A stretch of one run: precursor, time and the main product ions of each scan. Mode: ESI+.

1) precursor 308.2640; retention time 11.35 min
strong (>30%): 77.0420 81.0709 83.0879 95.0869 95.0930 97.0705 105.0706 107.0860 109.1011 119.0854 121.1002 123.1165 126.1312 135.1202 137.1326 156.8880 164.9406 191.1841

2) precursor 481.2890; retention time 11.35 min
strong (>30%): 133.0865 133.1026 142.1404 156.0573 177.1169 186.1303 301.0833 318.1720 399.3077 441.2968
medium (5-30%): 187.1525 217.0709 311.1428 400.2013 401.3139 401.3305 441.3336 465.2733

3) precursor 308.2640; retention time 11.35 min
strong (>30%): 67.0561 79.0552 79.0640 81.0678 81.0770 91.0618 95.0798 95.0861 107.0879 109.1002 111.0831 123.1169 133.0921 133.1046 137.0961 147.1264 175.1452 237.1296

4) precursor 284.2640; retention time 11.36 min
strong (>30%): 172.1692
medium (5-30%): 71.0868 171.1057 228.2393
weak (<5%): 153.1682 242.2831 266.2669

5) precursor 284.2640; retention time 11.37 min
strong (>30%): 172.1706
medium (5-30%): 57.0699 71.0863 173.1767
weak (<5%): 60.0465 145.0985

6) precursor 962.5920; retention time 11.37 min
strong (>30%): 89.0618 277.2061 311.2017 421.2435 560.8277 587.3243 618.6439 651.3361 703.3981 721.2413 728.2896 757.3793 810.0670 848.0928 939.2797 945.5186 945.5503 945.5804

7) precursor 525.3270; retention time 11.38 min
strong (>30%): 89.0610 133.0827 133.0884 133.0937 152.1175 215.1910 256.2603 297.2805 438.8069 479.2523
medium (5-30%): 95.0933 109.0636 257.0804 309.2863 351.3311 367.2824 372.7042 466.1991

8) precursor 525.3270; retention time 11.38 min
strong (>30%): 133.0919 152.1088 252.2095 256.2589 269.2510 283.1790 297.2808 485.3248
medium (5-30%): 109.0989 202.1768 224.1745 262.1057 300.1227 340.2982 443.8073 479.3155 484.2876 496.9823

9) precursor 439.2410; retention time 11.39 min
strong (>30%): 327.1339 327.1459
medium (5-30%): 161.1315 217.1250 225.0692 271.0834 281.1347 328.1434 439.2421
weak (<5%): 128.0703 137.1387 150.9982 211.0526 256.0800 263.2466 304.7003 309.1145 399.2866

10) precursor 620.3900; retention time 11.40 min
strong (>30%): 101.1016 155.0781 225.0884 296.6812 309.1811 335.2371 336.1862 367.1409 415.3377 433.1378 438.1824 453.3620 519.1624 541.2876 555.8361 561.2609 591.4001 618.1396

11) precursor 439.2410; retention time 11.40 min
strong (>30%): 327.1432
medium (5-30%): 207.0634 253.0710 281.1338 281.1481 328.1488
weak (<5%): 328.1323

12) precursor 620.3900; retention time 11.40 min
strong (>30%): 620.3855
medium (5-30%): 117.0880 169.0045 193.0428 200.2088 333.1993 336.9716 427.1416 435.2538 494.3067 506.8147 520.4450 561.2369 563.8765 573.6852 592.3792 603.3684 603.4339

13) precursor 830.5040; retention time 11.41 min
strong (>30%): 830.5048
medium (5-30%): 277.2231 299.1319
weak (<5%): 119.0476 131.0666 135.0876 233.1938 250.1201 277.2124 279.1732 343.1618 387.1718 431.2026 475.2312 512.3064 702.3672 813.4866 814.4818

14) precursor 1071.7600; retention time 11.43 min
strong (>30%): 175.0316 406.2184 439.2593 481.7277 719.3755 787.6447 932.3547 956.4691 1027.9413 1028.8229 1055.5900
medium (5-30%): 762.4930 826.8521 848.3499 947.2690 947.5884 1019.2503 1032.8157

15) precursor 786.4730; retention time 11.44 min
strong (>30%): 786.4821
medium (5-30%): 277.2169 299.1254 300.1291 657.3271
weak (<5%): 165.0962 300.1386 303.2333 309.1413 321.2505 343.1494 343.1631 344.1708 385.2315 431.2071 658.3449 754.3212 770.4604

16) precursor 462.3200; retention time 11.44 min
strong (>30%): 95.0071 121.0668 123.1217 129.0133 129.0247 169.0247 185.0797 187.0915 190.0938 203.1010 237.1371 347.3135 402.2343 403.3435 405.3151 422.1208 423.2376 424.2798

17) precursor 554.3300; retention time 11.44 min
strong (>30%): 230.1118 318.2437 394.1843 403.3637 434.8192 522.8337
medium (5-30%): 149.1419 191.0298 266.2571 361.3809 410.9914 467.9458 493.2217 506.7000 513.2927 520.2596 525.8668 537.3983

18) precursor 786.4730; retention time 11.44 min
strong (>30%): 299.1320 786.4785
medium (5-30%): 133.0901 277.2184 431.2069 657.3358
weak (<5%): 135.0763 165.0886 165.0990 167.1087 209.1185 233.1863 315.0975 321.2423 321.2526 658.3362 697.9274 768.5220

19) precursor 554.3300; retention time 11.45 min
strong (>30%): 269.0984 525.3549
medium (5-30%): 108.0490 110.1106 122.9538 159.0843 171.0703 238.1684 279.1844 292.8782 385.1754 416.2216 422.6608 427.2198 519.7332 526.3328 537.3217 537.3474

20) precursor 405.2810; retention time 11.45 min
strong (>30%): 250.1801
medium (5-30%): 251.1857 358.3057 364.1809 365.1831 365.2596 387.3013
weak (<5%): 83.0909 127.0702 173.1346 263.1881 278.2126 283.2646 324.2100 349.1242 359.3188 364.2552 365.0637

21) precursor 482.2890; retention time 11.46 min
strong (>30%): 366.3276 440.2831 441.2724 441.2911
medium (5-30%): 69.0360 89.0674 133.0856 133.0936 134.0940 280.1356 318.1436 337.2756 344.2297 359.1428 430.7662 441.2119 441.3233 442.2903

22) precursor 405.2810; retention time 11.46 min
strong (>30%): 250.1780
medium (5-30%): 175.1191 251.1764 251.1848 263.1706 276.2004 348.3076 358.3096
weak (<5%): 250.1168 264.1774 365.1908

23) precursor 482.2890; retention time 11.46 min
strong (>30%): 133.0830 157.0705 171.1054 242.1380 436.2656 441.2364 441.2774 441.3027
medium (5-30%): 125.1016 151.0935 153.0884 176.9964 196.8657 210.2282 248.2413 331.2233 369.3267 442.2941

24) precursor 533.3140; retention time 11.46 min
strong (>30%): 123.1220 152.0357 213.1731 285.1834 313.1170 439.2841 492.2770 492.3171 493.2887 493.3453 497.3851
medium (5-30%): 102.0497 115.0771 228.0969 251.1805 403.0610 513.8932 515.4197

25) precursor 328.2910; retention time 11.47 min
strong (>30%): 328.2956
medium (5-30%): 67.0519 73.0089 123.1150 128.0467 133.0646 138.9148 161.0457 162.0889 191.0908 204.8996 222.0943 227.1727 243.0676 283.1981 310.3114 311.2894 311.3168

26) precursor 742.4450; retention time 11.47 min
strong (>30%): 299.1311
medium (5-30%): 165.0951 167.1087 199.1758 209.1332 233.1926 235.1302 277.2196 300.1286 300.1396 321.2408 431.2003 519.2532 613.2947 613.3117 614.3107 697.0520 725.4245

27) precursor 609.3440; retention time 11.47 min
strong (>30%): 609.3456
medium (5-30%): 176.0259 255.1500 289.0343 292.1589 293.9936 320.2043 377.3348 385.1770 450.9778 463.2959 463.3149 464.3159 485.2457 488.8816 527.2490 547.3944 592.3153

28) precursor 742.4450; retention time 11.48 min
strong (>30%): 277.2105 299.1225 299.1364 300.1332 613.3102
medium (5-30%): 121.0643 133.0832 147.0964 165.0936 209.1191 278.2290 298.1782 321.2390 367.7143 431.2046 475.2282 569.7997 613.2851

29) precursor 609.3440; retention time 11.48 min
strong (>30%): 93.0663 203.0691 221.0823 238.1774 283.1167 315.1501 353.1253 354.1307 359.1995 386.2719 399.1890 463.2861 481.3148 491.3444 563.1083 569.2321 569.3718 574.3904

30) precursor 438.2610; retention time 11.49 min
strong (>30%): 198.9009 227.0634 421.3085
medium (5-30%): 85.0197 111.1230 133.0853 143.0780 149.1289 203.1798 205.1685 253.1306 340.1754 346.2032 365.2285 365.2436 397.1581 397.2376 413.2402

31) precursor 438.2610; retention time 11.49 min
strong (>30%): 133.0875 151.0948 174.0409 177.1624 189.1598 204.1808 209.1595 229.1621 239.1620 240.1571 273.1882 285.0770 310.3616 357.1922 380.4212 397.2250 397.2702 403.3412

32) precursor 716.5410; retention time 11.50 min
strong (>30%): 89.0634 133.0854 177.1125 699.5227 716.5484
medium (5-30%): 87.0445 111.1144 117.0955 161.1167 221.1378 285.2649 285.2785 286.2919 329.2967 329.3081 329.3224 392.3487 700.5357

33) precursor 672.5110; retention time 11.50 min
strong (>30%): 89.0591 133.0867 133.0929 285.2831 459.2798
medium (5-30%): 89.0639 117.0900 177.1086 177.1182 209.1258 221.1387 329.3044 329.3196 397.2516 655.4887 655.5152 656.4982 656.5200

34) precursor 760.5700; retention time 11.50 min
strong (>30%): 133.0853 285.2797 329.3120 743.5548 760.5651
medium (5-30%): 89.0572 89.0631 117.0931 177.1114 221.1423 309.1922 329.3236 330.3084 429.1046 547.3314 649.4366 744.5605 745.5495

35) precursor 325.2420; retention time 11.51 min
strong (>30%): 284.2903
medium (5-30%): 83.0886 88.0800 100.9561 105.0708 116.1079 135.1259 161.1347 171.1104 188.1125 219.2163 233.0695 251.1413 284.0947 284.3050 285.1011 285.1121 285.3007

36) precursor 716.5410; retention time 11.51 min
strong (>30%): 133.0866 177.1130 699.5371 716.5396
medium (5-30%): 89.0615 117.0927 177.1215 219.1239 221.1314 221.1416 285.2734 285.2826 285.2933 329.3039 329.3195 503.3077 699.5135 700.5252

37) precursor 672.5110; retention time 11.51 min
strong (>30%): 89.0607 133.0869 177.1136 655.5078
medium (5-30%): 73.0600 85.1021 87.0463 221.1374 241.2503 265.1637 285.2773 329.3118 459.2739 459.2917 551.9421 612.5019 655.4763 656.5032

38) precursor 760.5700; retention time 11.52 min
strong (>30%): 133.0874 285.2784 743.5583 760.5690
medium (5-30%): 89.0614 133.0962 135.1107 161.1290 177.1091 177.1194 177.1311 263.1518 265.1655 330.3154 353.2159 677.4671 708.4821 744.5488

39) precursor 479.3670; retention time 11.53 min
strong (>30%): 89.0596 133.0891 156.0536 157.0610 318.1618 319.1664 367.1370
medium (5-30%): 57.0703 89.0656 156.0603 177.1115 216.1903 285.2117 317.1713 320.1818 368.1426 435.2494 479.3697

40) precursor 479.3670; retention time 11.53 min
strong (>30%): 85.1093 89.0589 156.0522 205.0303 317.1589 318.1598 318.1751
medium (5-30%): 85.1024 133.0818 133.0892 156.0626 157.0514 157.0605 177.1078 206.0309 255.0277 367.1388 479.3703

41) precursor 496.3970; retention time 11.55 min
strong (>30%): 89.0617 133.0873
medium (5-30%): 57.0638 71.0852 85.1028 102.0627 117.0913 187.1117 238.1562 239.1508 248.1135 283.1725 283.1859 285.2808 331.1851 333.0724 441.2110 455.3209

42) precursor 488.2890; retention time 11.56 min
strong (>30%): 231.0659 274.2289 300.1202 330.2717 343.3825 353.9825 369.0479 369.7924 387.3334 392.7497 396.2154 421.3280 428.2008 437.8993 448.2932 450.7523 451.1590 453.3361

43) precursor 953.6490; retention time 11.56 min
strong (>30%): 953.6370
weak (<5%): 479.3549 519.8448 525.2979 568.2534 656.4133 675.5973 721.9435 725.1390 782.3738 811.9357 870.0181 887.3497 887.7355 906.9484 935.5555 937.5897 946.2433

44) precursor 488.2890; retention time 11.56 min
strong (>30%): 189.0863 197.1182 217.2561 220.0716 262.1853 279.2804 303.1743 312.0535 317.2151 328.3144 351.1713 384.4325 404.8866 427.2040 447.2892 447.3583 448.2826 458.3117

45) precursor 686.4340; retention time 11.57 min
strong (>30%): 686.4422
weak (<5%): 100.1110 133.0871 168.1053 259.1652 339.2475 346.8578 413.0569 482.2722 525.3496 602.4568 606.0225 609.7452 614.3380 641.2832 668.0826 668.3146 669.4930

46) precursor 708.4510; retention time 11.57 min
strong (>30%): 185.0775 249.2736 325.3262 632.4458 668.1436 671.4868
medium (5-30%): 184.0709 187.1725 279.1281 300.2319 387.3136 494.9269 620.8995 624.2861 642.2538 661.6942 663.2035 667.1802

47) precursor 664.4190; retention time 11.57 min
strong (>30%): 147.0859 250.9062 261.1843 287.7081 320.0862 375.9754 381.7939 393.0981 471.3890 511.3969 521.3002 536.3453 576.3785 595.7168 601.4827 602.2586 629.3737 647.3154

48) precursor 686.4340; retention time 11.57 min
strong (>30%): 174.1220 263.2097 296.2631 301.0955 309.0985 417.0857 420.1968 432.1666 477.2821 487.2306 487.4326 505.3532 539.2737 543.3547 587.2664 619.2111 635.3936 638.7731

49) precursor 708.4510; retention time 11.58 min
strong (>30%): 708.4608
medium (5-30%): 667.1466
weak (<5%): 143.1089 220.0273 225.0536 249.1446 344.1983 353.1670 371.2161 444.8636 452.2763 471.7600 617.4183 626.3058 664.2932 666.9836 668.1500 677.1030

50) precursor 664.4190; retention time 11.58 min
strong (>30%): 117.0935 177.1105 229.0899 245.1074 291.2222 442.2787 512.2273 519.2770 521.3083 523.2264 583.4182 644.9300
medium (5-30%): 179.0734 301.0761 499.3670 525.8400 540.2553 584.1981

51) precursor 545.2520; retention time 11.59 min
strong (>30%): 268.2299 425.3267 463.1840 465.3051 504.3274

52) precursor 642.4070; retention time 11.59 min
strong (>30%): 117.0931 161.0622 175.1376 217.1183 224.1368 226.9565 270.2141 273.1030 312.2819 324.2799 365.7144 376.3141 514.3826 536.5314 540.2776 575.4050 589.9008 602.3345

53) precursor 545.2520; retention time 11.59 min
strong (>30%): 425.3275

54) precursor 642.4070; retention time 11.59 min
strong (>30%): 89.0629 194.0877 277.1248 313.0951 368.8307 443.1371 446.9659 470.3434 531.3881 534.5555 550.1821 565.0022 575.3426 575.3817 575.4913 585.1418 625.5151 626.0796

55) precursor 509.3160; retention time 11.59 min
strong (>30%): 197.0882 253.1046 254.0664 267.2076 427.1613 427.2304 433.3590 449.2631 455.2026
medium (5-30%): 80.9521 109.1129 197.0813 271.8922 375.1753 405.9846 434.2192 464.3246 473.3666

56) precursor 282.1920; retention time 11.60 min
strong (>30%): 134.0968
medium (5-30%): 210.1285 211.1342
weak (<5%): 135.1029 212.1413

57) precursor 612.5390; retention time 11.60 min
strong (>30%): 255.2316 283.2642
medium (5-30%): 256.2325 284.2693 545.2690 545.2845
weak (<5%): 284.2514 454.2996 571.2974 572.3111

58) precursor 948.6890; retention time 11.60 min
strong (>30%): 101.0591 948.7020
medium (5-30%): 159.1005 175.1327 217.1383 218.1439 275.1865 340.1141 449.3199 522.8124 541.4051 573.4267 598.5782 777.3740 797.0479 864.4726 928.1547 931.6949

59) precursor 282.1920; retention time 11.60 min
strong (>30%): 134.0966
medium (5-30%): 210.1281 211.1357
weak (<5%): 135.1007

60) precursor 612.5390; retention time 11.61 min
strong (>30%): 255.2297 283.2638
medium (5-30%): 255.2532 256.2336 284.2649 284.2770 545.2700 571.3077 572.3008
weak (<5%): 227.1953 227.2064 504.3108 531.2533 571.2939 571.3448 590.3922

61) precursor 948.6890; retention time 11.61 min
strong (>30%): 101.0595 948.6928
medium (5-30%): 115.0757 117.1049 217.1410 217.1627 275.1890 306.2224 486.3202 854.5189 869.5179
weak (<5%): 465.3594 508.4868 712.3273 771.4668 780.5256 882.4578 931.6382

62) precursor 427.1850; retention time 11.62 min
strong (>30%): 142.9384 318.2538 359.2390 371.1980
medium (5-30%): 131.0911 159.1113 164.9241 170.0141 173.0822 202.1201 227.0511 231.0558 360.1130 386.1641 386.1820 387.1846 387.2492 387.2694

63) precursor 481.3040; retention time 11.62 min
strong (>30%): 133.0869 435.2477 441.2985
medium (5-30%): 116.9993 191.1509 227.1536 255.1641 279.1831 283.1752 341.1183 354.2668 368.1463 395.3277 399.2033 413.2226 414.2832 414.3005 440.3177

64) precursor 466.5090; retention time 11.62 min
strong (>30%): 427.2087
medium (5-30%): 240.2779 385.1754 386.1827 427.3085
weak (<5%): 142.9416 214.2584 385.1922 397.1259 425.3036 426.2719 426.3144 427.2784

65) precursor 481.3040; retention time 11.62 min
strong (>30%): 441.2996 481.3085
medium (5-30%): 121.1071 133.0908 171.1102 207.1461 257.1909 313.2715 320.1571 320.1714 359.2069 399.1957 399.9227 414.3062 435.2426 438.3031 440.3207 442.2980

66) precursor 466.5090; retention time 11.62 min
strong (>30%): 427.2115
medium (5-30%): 165.0958 294.1209 385.1805 386.1766 427.3068 427.3183
weak (<5%): 275.0829 276.1539 382.0294 404.3359 417.2907 427.2779

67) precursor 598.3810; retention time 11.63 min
strong (>30%): 117.0854 117.0947 147.1203 230.1708 233.1818 296.2995 301.1082 341.2047 357.2028 465.4240 476.0926 486.2993 513.2474 515.2879 517.2377 531.2672 543.1969 558.7898

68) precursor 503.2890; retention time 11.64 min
strong (>30%): 108.0897 165.0432 175.1308 215.1286 218.0560 257.1485 325.2709 362.3536 369.2877 389.3304 392.3166 421.1942 421.3240 443.3777 447.2548 460.3691 462.2031 463.2043

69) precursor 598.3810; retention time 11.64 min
strong (>30%): 169.2019 175.1332 177.1121 185.0702 246.1953 252.2697 321.2661 327.7336 365.0609 375.3005 382.8849 429.1884 429.2402 509.4563 510.3976 558.3862 573.8760 581.4333

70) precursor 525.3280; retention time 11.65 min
strong (>30%): 72.0862 133.0804 133.0880 193.0568 199.1862 243.2131 270.0518 271.0451 281.0045 320.9153 366.2686 382.2357 399.3215 455.2892 467.3430 485.3354 491.5547 509.1901

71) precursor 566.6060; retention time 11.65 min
strong (>30%): 566.6138
medium (5-30%): 137.1315 303.2289 366.3061 443.8297 467.3577 495.3651 511.3287
weak (<5%): 127.1147 133.0757 194.1606 210.1532 259.2452 346.0586 367.2068 409.2804 470.2385 527.3317

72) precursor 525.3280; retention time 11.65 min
strong (>30%): 83.0882 84.0451 89.0631 133.0865 136.0841 182.1176 214.1425 270.0520 277.1265 287.0594 297.2687 325.2314 366.2631 465.3168 483.2975 484.3442 505.3009 507.3518

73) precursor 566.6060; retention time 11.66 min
strong (>30%): 86.0638 106.0544 208.0670 234.2343 250.1530 300.9482 301.0722 313.0389 341.1109 390.2808 414.7133 455.3488 483.8058 485.4118 505.3892 523.3481 549.0781 556.6320

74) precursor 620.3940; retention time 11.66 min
strong (>30%): 259.1160 335.3105 457.2672 535.1262 590.8339

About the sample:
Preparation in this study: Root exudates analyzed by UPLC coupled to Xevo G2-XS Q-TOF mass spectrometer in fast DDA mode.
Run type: pooled QC
Dataset: CoverCrop RootExudates LCMS/MS DDA
Tags: cover crops
